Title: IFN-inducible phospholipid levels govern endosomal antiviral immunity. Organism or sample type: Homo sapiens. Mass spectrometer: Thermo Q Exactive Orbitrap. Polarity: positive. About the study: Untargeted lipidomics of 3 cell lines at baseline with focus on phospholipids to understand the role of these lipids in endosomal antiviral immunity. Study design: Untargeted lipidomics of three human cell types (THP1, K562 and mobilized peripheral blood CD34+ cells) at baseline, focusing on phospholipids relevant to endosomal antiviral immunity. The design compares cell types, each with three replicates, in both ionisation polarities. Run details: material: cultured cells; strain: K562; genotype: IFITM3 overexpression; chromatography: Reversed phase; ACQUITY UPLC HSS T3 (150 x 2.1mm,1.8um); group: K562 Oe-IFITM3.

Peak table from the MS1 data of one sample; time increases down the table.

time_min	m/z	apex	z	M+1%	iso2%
11.25	696.649	3.6e4	1	48	-
11.25	155.100	2.2e4	-	-	-
11.25	972.768	1.5e4	-	-	-
11.25	680.598	1.3e4	-	-	-
11.25	869.717	1.3e4	-	-	-
11.25	141.103	1.2e4	-	-	-
11.26	721.624	7.3e4	1	46	-
11.26	685.553	7.0e4	-	-	-
11.26	686.557	5.3e4	-	-	-
11.26	277.216	2.7e4	-	-	-
11.26	710.701	2.7e4	1	43	-
11.26	670.634	2.3e4	-	-	-
11.26	892.792	1.9e4	-	-	-
11.26	239.248	9.2e3	-	-	-
11.26	170.162	8.4e3	-	-	-
11.28	918.809	3.0e4	1	64	-
11.28	845.725	2.6e4	-	-	-
11.28	854.743	1.7e4	-	-	-
11.28	584.561	1.6e4	-	-	-
11.28	183.194	1.6e4	-	-	-
11.28	943.812	9.4e3	-	-	-
11.29	142.136	6.5e4	-	-	-
11.29	671.576	3.7e4	-	-	-
11.29	181.014	1.0e4	-	-	-
11.29	227.201	9.1e3	-	-	-
11.31	155.149	5.9e4	-	-	-
11.31	153.090	3.9e4	-	-	-
11.31	883.733	2.0e4	1	61	-
11.31	754.726	1.7e4	-	-	-
11.31	944.825	1.6e4	-	-	-
11.31	266.173	1.1e4	-	-	-
11.31	172.170	9.9e3	-	-	-
11.32	842.707	9.9e4	1	53	16
11.32	600.556	7.6e4	1	40	-
11.32	375.214	6.4e4	-	-	-
11.32	753.675	4.9e4	-	-	-
11.32	157.161	4.6e4	-	-	-
11.32	170.167	3.0e4	-	-	-
11.32	129.110	1.9e4	-	-	-
11.32	399.326	1.8e4	-	-	-
